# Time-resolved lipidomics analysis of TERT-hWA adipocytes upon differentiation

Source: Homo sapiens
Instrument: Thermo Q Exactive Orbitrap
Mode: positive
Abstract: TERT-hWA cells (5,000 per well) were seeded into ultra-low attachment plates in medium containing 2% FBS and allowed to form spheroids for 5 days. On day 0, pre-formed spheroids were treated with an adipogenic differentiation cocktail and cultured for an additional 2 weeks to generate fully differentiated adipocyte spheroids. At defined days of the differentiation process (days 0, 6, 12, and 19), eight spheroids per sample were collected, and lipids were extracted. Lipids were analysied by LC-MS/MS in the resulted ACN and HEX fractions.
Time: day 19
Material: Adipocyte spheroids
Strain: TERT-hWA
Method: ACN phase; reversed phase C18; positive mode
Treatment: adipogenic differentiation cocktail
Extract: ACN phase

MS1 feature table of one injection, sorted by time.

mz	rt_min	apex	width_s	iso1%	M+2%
420.2601	32.10	6.0e4	37	-	-
316.2123	32.10	5.7e4	37	-	-
291.1570	32.10	5.2e4	16	-	-
416.3743	32.10	5.2e4	88	-	-
313.1625	32.14	1.7e5	888	-	-
253.1420	32.14	1.3e5	827	-	-
268.2123	32.14	1.2e5	928	-	-
602.8510	32.14	1.1e5	268	-	-
750.7946	32.14	1.0e5	207	-	-
818.7818	32.14	8.6e4	141	-	-
439.8727	32.14	6.1e4	165	-	-
371.1015	32.14	5.9e4	88	-	-
407.2796	32.14	5.9e4	56	-	-
560.5219	32.14	5.7e4	35	-	-
327.1419	32.19	1.9e5	853	-	-
281.1736	32.19	1.7e5	1105	-	-
573.8512	32.19	1.2e5	242	-	-
616.8166	32.19	9.1e4	301	-	-
293.1364	32.19	8.2e4	864	-	-
355.1735	32.19	7.1e4	415	-	-
348.2023	32.19	6.2e4	27	-	-
326.2544	32.19	6.0e4	27	-	-
257.2115	32.19	5.5e4	50	-	-
283.1524	32.23	1.5e5	742	-	-
557.4463	32.23	8.0e4	1067	-	-
441.2107	32.23	7.4e4	295	-	-
448.3508	32.23	6.8e4	35	-	-
478.9275	32.23	6.4e4	93	-	-
456.2303	32.23	5.7e4	27	-	-
300.2169	32.23	5.0e4	16	-	-
309.1314	32.27	1.0e5	792	-	-
385.1543	32.27	9.4e4	955	-	-
276.2175	32.27	6.1e4	58	-	-
305.1723	32.27	5.5e4	24	-	-
281.1001	32.27	5.0e4	29	-	-
477.3331	32.27	4.6e4	16	-	-
385.1842	32.32	1.2e5	718	-	-
468.8728	32.32	5.8e4	61	-	-
369.8883	32.36	1.5e5	925	-	-
369.1891	32.36	1.1e5	880	-	-
331.2236	32.36	1.1e5	875	-	-
337.2352	32.36	1.0e5	1038	-	-
352.9836	32.36	1.0e5	768	-	-
381.3413	32.36	6.1e4	35	-	-
387.1362	32.36	6.1e4	66	-	-
392.2289	32.36	6.0e4	45	-	-
399.2499	32.36	5.8e4	19	-	-
429.2618	32.41	1.3e5	893	-	-
381.1891	32.41	9.9e4	731	-	-
335.1749	32.41	9.1e4	915	-	-
349.2373	32.41	5.8e4	32	-	-
493.8948	32.41	5.4e4	64	-	-
420.9688	32.45	1.1e5	266	-	-
641.8387	32.45	1.0e5	247	-	-
702.5373	32.45	7.3e4	231	-	-
265.1051	32.45	7.3e4	247	-	-
279.1943	32.45	6.0e4	77	-	-
371.8851	32.45	5.3e4	21	-	-
437.8759	32.50	1.7e5	1147	-	-
505.8638	32.50	1.5e5	1121	-	-
752.7918	32.50	6.7e4	93	-	-
262.0508	32.54	1.5e5	348	-	-
344.2281	32.54	1.3e5	813	-	-
626.8456	32.58	1.6e5	114	-	-
719.8547	32.58	1.6e5	21	-	-
261.1102	32.58	1.5e5	1139	-	-
694.8332	32.58	1.5e5	24	-	-
787.8422	32.58	1.5e5	21	-	-
311.2562	32.58	1.4e5	1215	-	-
1032.7725	32.58	1.3e5	11	-	-
313.2358	32.58	1.3e5	335	-	-
748.8550	32.58	1.2e5	27	-	-
355.2815	32.58	1.2e5	24	-	-
345.8980	32.58	1.1e5	13	-	-
399.3087	32.58	1.1e5	154	-	-
762.8206	32.58	1.1e5	29	-	-
488.9565	32.58	1.1e5	215	-	-
259.1527	32.58	1.1e5	792	-	-
443.3350	32.58	1.0e5	936	-	-
855.8284	32.58	1.0e5	21	-	-
315.1787	32.58	9.6e4	909	-	-
898.7965	32.58	9.5e4	11	-	-
556.9444	32.58	9.4e4	149	-	-
388.2548	32.58	8.7e4	74	-	-
816.8437	32.58	7.9e4	27	-	-
923.8157	32.58	7.9e4	11	-	-
341.2672	32.58	7.4e4	40	-	-
402.3583	32.58	7.0e4	21	-	-
289.1778	32.58	6.9e4	61	-	-
369.2977	32.58	6.8e4	64	-	-
487.3610	32.58	6.3e4	16	-	-
952.8191	32.58	6.3e4	13	-	-
432.2814	32.58	5.5e4	16	-	-
901.8120	32.63	1.7e5	8	-	-
277.9106	32.63	1.6e5	19	-	-
284.3316	32.63	1.4e5	24	-	-
457.2777	32.63	1.4e5	45	-	-
1003.7934	32.63	1.3e5	8	-	-
413.8857	32.63	1.3e5	13	-	-
481.8733	32.63	1.2e5	13	-	-
261.1313	32.63	1.2e5	19	-	-
1037.7842	32.63	1.2e5	8	-	-
270.9781	32.63	1.2e5	11	-	-
334.2228	32.63	1.1e5	13	-	-
257.1367	32.63	1.1e5	912	-	-
915.3199	32.63	1.1e5	11	-	-
847.3314	32.63	1.1e5	11	-	-
813.3384	32.63	1.1e5	11	-	-
745.3499	32.63	1.1e5	11	-	-
759.8533	32.63	9.4e4	11	-	-
830.8085	32.63	9.2e4	21	-	-
884.8314	32.63	8.8e4	13	-	-
328.1143	32.63	8.8e4	8	-	-
271.1897	32.63	8.5e4	883	-	-
269.0747	32.63	8.4e4	229	-	-
549.8610	32.63	7.4e4	13	-	-
624.9319	32.63	7.3e4	27	-	-
793.8472	32.63	7.1e4	13	-	-
827.8407	32.63	5.1e4	16	-	-
922.8010	32.67	1.8e5	11	-	-
912.7826	32.67	1.8e5	13	-	-
710.8513	32.67	1.8e5	11	-	-
909.8033	32.67	1.8e5	11	-	-
841.8167	32.67	1.7e5	13	-	-
807.8230	32.67	1.7e5	11	-	-
739.8357	32.67	1.7e5	11	-	-
264.9287	32.67	1.6e5	11	-	-
671.8483	32.67	1.6e5	8	-	-
982.8037	32.67	1.6e5	11	-	-
948.8084	32.67	1.5e5	11	60	-
875.8109	32.67	1.5e5	11	44	-
705.8426	32.67	1.3e5	13	-	-
990.7892	32.67	1.2e5	13	48	-
943.7976	32.67	1.1e5	11	-	-
1058.7768	32.67	1.1e5	11	-	-
358.2510	32.67	1.0e5	11	-	-
1118.7778	32.67	9.9e4	11	-	-
1045.7790	32.67	9.4e4	13	-	-
332.9163	32.67	9.1e4	8	-	-
983.3063	32.67	8.1e4	13	-	-
1084.7834	32.67	6.7e4	11	-	-
399.1786	32.67	6.4e4	11	-	-
740.3376	32.67	6.3e4	11	-	-
287.0897	32.67	5.0e4	19	-	-
980.7705	32.72	9.8e4	19	-	-
315.0845	32.72	6.3e4	13	-	-
781.8165	32.72	5.6e4	11	-	-
747.8237	32.72	5.0e4	11	-	-
815.8120	32.72	4.8e4	11	-	-
1019.7731	32.72	4.3e4	11	-	-
355.1159	32.72	3.7e4	13	-	-
285.0490	32.76	3.4e4	25	-	-
357.1317	32.76	2.9e4	11	-	-
314.0981	32.81	4.5e4	14	-	-
850.7995	32.81	2.9e4	13	-	-
918.7858	32.81	2.9e4	11	-	-
299.2587	32.81	2.6e4	22	-	-
646.8331	32.85	5.4e4	16	-	-
714.8213	32.85	4.1e4	16	-	-
782.8097	32.85	3.3e4	14	-	-
252.1602	32.85	3.2e4	38	-	-
512.8534	32.85	2.9e4	13	-	-
860.7683	32.85	2.0e4	11	-	-
442.8707	32.90	9.7e4	19	-	-
306.8954	32.90	8.5e4	25	-	-
510.8584	32.90	7.6e4	16	-	-
374.8829	32.90	7.1e4	19	-	-
578.8458	32.90	6.2e4	16	-	-
308.8909	32.90	3.2e4	19	-	-
444.8659	32.90	3.1e4	16	-	-
376.8783	32.90	2.9e4	16	-	-
724.7957	32.90	2.2e4	19	-	-
409.9220	32.90	2.2e4	19	-	-
792.7830	32.90	2.1e4	13	-	-
477.9095	32.90	1.9e4	19	-	-
341.9338	32.90	1.8e4	22	-	-
545.8974	32.90	1.7e4	16	-	-
272.9452	32.94	1.1e5	38	14	12
698.7936	32.94	2.6e4	16	-	-
656.8084	32.94	2.6e4	19	-	-
584.8028	32.94	2.5e4	19	-	-
766.7799	32.94	2.1e4	19	-	-
439.8735	32.94	2.1e4	16	-	-
437.8753	32.94	1.9e4	22	-	-
576.8461	32.94	1.9e4	24	-	-
764.8350	32.94	1.8e4	16	-	-
822.8006	32.94	1.8e4	19	-	-
720.7779	32.94	1.7e4	14	-	-
834.7667	32.94	1.7e4	14	-	-
902.7524	32.94	1.5e4	11	-	-
788.7651	32.94	1.4e4	11	-	-
369.8875	32.94	1.2e4	30	-	-
370.8785	32.94	1.1e4	22	-	-
550.8524	32.99	3.9e4	24	-	-
618.8396	32.99	3.5e4	22	-	-
714.7791	32.99	3.5e4	19	-	-
782.7655	32.99	3.1e4	19	-	-
448.8275	32.99	3.0e4	30	-	-
630.8070	32.99	2.9e4	19	-	-
380.8397	32.99	2.9e4	46	-	-
266.1016	32.99	2.8e4	27	-	-
754.8143	32.99	2.8e4	14	-	-
516.8152	32.99	2.6e4	22	-	-
686.8270	32.99	2.5e4	24	-	-
850.7531	32.99	2.5e4	19	-	-
696.8477	32.99	2.4e4	19	-	-
303.8980	32.99	2.1e4	24	-	-
918.7394	32.99	2.0e4	16	-	-
644.8339	32.99	1.6e4	19	-	-
890.7887	32.99	1.4e4	11	-	-
450.8232	32.99	1.4e4	22	-	-
832.8229	32.99	1.4e4	16	-	-
398.8918	32.99	1.3e4	25	-	-
466.8795	32.99	1.3e4	19	-	-
330.9039	32.99	1.1e4	22	-	-
510.8164	33.03	8.0e4	33	-	-
578.8044	33.03	5.9e4	27	-	-
646.7920	33.03	4.2e4	24	-	-
482.8656	33.03	4.1e4	33	-	-
562.8191	33.03	3.5e4	22	-	-
770.7932	33.03	1.7e4	22	-	-
302.8919	33.03	1.6e4	22	-	-
788.7216	33.03	1.2e4	11	-	-
414.8781	33.08	4.9e4	30	-	-
628.8606	33.08	2.8e4	27	-	-
312.8521	33.08	2.5e4	52	-	-
692.7820	33.08	1.6e4	38	-	-
496.8283	33.08	1.5e4	25	-	-
458.8023	33.08	1.5e4	33	-	-
636.7642	33.08	1.5e4	19	-	-
720.7367	33.08	1.4e4	19	-	-
526.7902	33.08	1.3e4	11	-	-
650.7912	33.08	1.3e4	38	-	-
522.7720	33.08	1.1e4	25	-	-
472.8369	33.08	1.0e4	22	-	-
314.8476	33.08	9.4e3	27	-	-
420.8340	33.13	2.8e4	30	-	-
488.8209	33.13	2.1e4	19	-	-
390.8143	33.13	1.8e4	35	-	-
652.7496	33.13	1.7e4	25	-	-
377.8418	33.13	1.2e4	38	-	-
540.8231	33.13	1.0e4	19	-	-
262.9163	33.13	1.0e4	30	-	-
351.8550	33.13	9.9e3	38	-	-
656.7487	33.13	9.6e3	22	-	-
346.8897	33.17	6.2e4	38	15	16
280.8990	33.17	1.2e4	44	-	-
404.8488	33.17	1.2e4	36	-	-
376.8356	33.17	1.1e4	25	-	-
776.7496	33.17	1.1e4	27	-	-
312.1663	33.17	1.1e4	101	-	-
442.7781	33.17	1.0e4	14	-	-
386.7960	33.21	1.7e4	57	-	-
476.8482	33.21	1.6e4	71	-	-
538.8791	33.21	1.2e4	33	-	-
454.7839	33.21	1.2e4	49	-	-
309.8547	33.21	1.1e4	27	-	-
574.7328	33.21	9.7e3	14	-	-
251.9408	33.21	9.1e3	33	-	-
278.9017	33.26	6.1e4	66	-	-
352.8460	33.26	4.2e4	55	-	-
408.8601	33.26	9.8e3	35	-	-
354.8431	33.26	8.8e3	19	-	-
686.7643	33.26	8.3e3	35	-	-
330.8637	33.31	3.3e4	60	-	-
470.8920	33.31	1.6e4	71	-	-
612.8239	33.31	1.3e4	38	-	-
646.7302	33.31	1.2e4	71	-	-
285.8913	33.31	1.1e4	52	-	-
270.9718	33.35	2.8e4	68	-	-
402.9036	33.35	1.8e4	79	-	-
472.7956	33.35	1.5e4	49	-	-
324.2034	33.35	7.3e3	19	-	-
482.8047	33.40	1.1e4	41	-	-
358.2232	33.40	1.0e4	77	-	-
334.9158	33.44	1.4e4	76	-	-
404.8082	33.44	1.1e4	41	-	-
497.8326	33.44	8.4e3	28	-	-
446.2765	33.44	7.5e3	22	-	-
258.9303	33.49	1.2e4	66	-	-
298.2470	33.49	7.6e3	17	-	-
257.9332	33.53	1.6e4	98	-	-
433.8204	33.53	1.0e4	60	-	-
624.7331	33.53	9.9e3	63	-	-
283.8675	33.58	9.8e3	57	-	-
381.8996	33.58	8.7e3	30	-	-
355.2896	33.58	8.3e3	33	-	-
329.3254	33.58	8.3e3	30	-	-
328.1515	33.58	8.3e3	38	-	-
638.7025	33.63	1.3e4	66	-	-
688.6834	33.63	1.1e4	36	-	-
278.1971	33.63	7.8e3	30	-	-
428.7976	33.67	1.2e4	85	-	-
660.6852	33.67	1.1e4	63	-	-
363.8706	33.67	8.6e3	25	-	-
384.2966	33.67	8.2e3	22	-	-
634.7584	33.72	1.2e4	66	-	-
302.1606	33.72	9.2e3	52	-	-
254.1760	33.72	7.9e3	41	-	-
498.7837	33.76	1.4e4	93	-	-
704.6497	33.76	1.1e4	57	-	-
282.1708	33.76	1.1e4	90	-	-
356.2441	33.76	1.0e4	36	-	-
526.7672	33.76	9.7e3	63	-	-
348.8261	33.76	9.1e3	46	-	-
409.8496	33.76	9.0e3	69	-	-
362.2546	33.81	1.0e4	82	-	-
376.2705	33.81	9.0e3	16	-	-
338.9246	33.85	1.6e4	88	-	-
388.2703	33.85	1.1e4	98	-	-
600.6725	33.85	1.1e4	74	-	-
338.2546	33.85	1.1e4	60	-	-
370.8190	33.85	1.1e4	79	-	-
253.1207	33.85	8.9e3	22	-	-
302.9217	33.85	8.5e3	24	-	-
397.8766	33.90	1.6e4	79	-	-
279.0331	33.90	1.5e4	77	-	-
292.9429	33.90	1.4e4	90	-	-
341.8621	33.90	1.1e4	49	-	-
260.0020	33.90	1.1e4	55	-	-
379.9378	33.94	1.6e4	93	-	-
315.9089	33.94	1.3e4	74	-	-
446.7662	33.94	1.2e4	63	-	-
347.9657	33.94	1.1e4	85	-	-
389.9471	33.94	8.3e3	19	-	-
330.1708	33.94	7.3e3	16	-	-
622.7390	33.99	1.3e4	60	-	-
329.8890	33.99	1.1e4	57	-	-
714.7194	34.03	9.9e3	68	-	-
325.8971	34.03	9.8e3	96	-	-
316.9295	34.03	9.4e3	38	-	-
385.8129	34.03	9.3e3	57	-	-
296.8748	34.08	1.0e4	68	-	-
408.2308	34.08	9.4e3	19	-	-
376.8216	34.13	1.2e4	55	-	-
388.2346	34.13	1.1e4	49	-	-
356.8495	34.13	1.0e4	60	-	-
274.2385	34.13	9.1e3	90	-	-
582.7433	34.17	1.2e4	77	-	-
293.2111	34.17	1.1e4	98	-	-
414.7762	34.17	9.3e3	68	-	-
342.2648	34.17	8.9e3	33	-	-
566.7713	34.22	1.9e4	98	-	-
360.9062	34.22	1.3e4	55	-	-
726.6321	34.22	1.2e4	66	-	-
702.7453	34.22	1.1e4	74	-	-
298.9010	34.22	1.1e4	30	-	-
402.2499	34.22	1.0e4	82	-	-
328.2853	34.22	9.7e3	68	-	-
696.7881	34.26	1.1e4	90	-	-
698.7335	34.26	1.0e4	41	-	-
369.3120	34.26	9.9e3	41	-	-
386.2544	34.26	9.0e3	57	-	-
337.8908	34.26	8.1e3	27	-	-
282.2078	34.31	1.1e4	71	-	-
636.7039	34.31	1.0e4	74	-	-
618.7761	34.31	9.2e3	82	-	-
278.1970	34.31	9.0e3	24	-	-
265.1441	34.35	1.1e4	24	-	-
282.1920	34.35	9.5e3	107	-	-
344.2805	34.45	1.2e4	98	-	-
290.2849	34.45	1.0e4	49	-	-
352.2492	34.45	9.7e3	65	-	-
302.1602	34.63	9.1e3	33	-	-
317.1155	34.67	9.4e3	25	-	-
380.8394	34.67	8.9e3	16	-	-
431.8585	34.72	1.2e4	27	-	-
